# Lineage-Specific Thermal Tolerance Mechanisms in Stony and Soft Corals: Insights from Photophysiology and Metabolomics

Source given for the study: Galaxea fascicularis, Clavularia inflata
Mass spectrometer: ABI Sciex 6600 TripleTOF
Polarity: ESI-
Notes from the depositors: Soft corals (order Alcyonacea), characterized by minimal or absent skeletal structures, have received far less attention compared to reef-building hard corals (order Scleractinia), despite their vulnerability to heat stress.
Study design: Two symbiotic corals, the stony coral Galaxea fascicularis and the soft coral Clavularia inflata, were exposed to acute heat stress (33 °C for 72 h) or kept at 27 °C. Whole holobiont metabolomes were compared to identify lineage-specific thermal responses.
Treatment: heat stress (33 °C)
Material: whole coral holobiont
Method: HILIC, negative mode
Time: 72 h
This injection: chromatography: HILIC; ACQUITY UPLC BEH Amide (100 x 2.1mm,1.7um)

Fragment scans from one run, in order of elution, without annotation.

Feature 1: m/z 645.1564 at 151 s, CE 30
503.172 1
505.186 4
531.165 52
532.165 2
533.168 51
535.203 2
563.182 3
563.203 1
565.194 5
575.139 2
577.135 2
577.171 2
607.186 32
609.184 30
643.102 1
645.159 100

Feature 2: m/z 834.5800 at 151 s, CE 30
297.185 1
325.207 1
363.258 2
420.285 2
420.299 1
448.321 1
531.181 1
533.177 1
607.171 1
645.167 3
746.469 1
746.504 3
782.521 4
782.566 3
784.549 17
784.594 3
802.554 16
834.578 100

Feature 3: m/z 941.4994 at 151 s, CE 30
673.346 1
784.552 1
834.559 1
891.493 1
905.478 1
905.509 1
938.488 1
941.501 100

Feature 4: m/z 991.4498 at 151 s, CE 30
275.200 29
379.126 16
397.135 38
655.332 78
673.345 35
699.357 36
931.544 100
955.543 12
967.519 55

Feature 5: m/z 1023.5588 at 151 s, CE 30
655.317 2
673.354 2
931.522 3
931.555 3
931.585 2
963.580 2
991.528 78
1023.566 100

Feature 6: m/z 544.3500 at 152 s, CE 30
492.340 6
494.366 100

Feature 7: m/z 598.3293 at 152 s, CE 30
218.105 9
236.115 16
283.245 30
327.231 100
328.243 8
329.229 11
546.341 57
548.348 33

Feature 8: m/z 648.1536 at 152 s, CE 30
467.393 10
506.172 14
532.171 15
534.167 100
566.209 11
610.168 28
610.197 4
612.213 12

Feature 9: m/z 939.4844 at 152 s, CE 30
397.143 1
903.521 16
939.492 100

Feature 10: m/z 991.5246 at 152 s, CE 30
275.200 2
379.125 1
397.137 2
655.332 4
673.342 2
699.360 2
931.545 5
991.521 100

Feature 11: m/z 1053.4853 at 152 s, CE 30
94.925 3
397.135 2
655.325 4
673.353 4
931.534 4
979.515 5
991.519 100
1015.509 5
1017.459 2
1017.505 4
1017.553 2

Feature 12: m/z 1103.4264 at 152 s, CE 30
134.049 7
144.868 100
146.864 39
170.026 8
968.523 50
968.555 15
1067.448 16
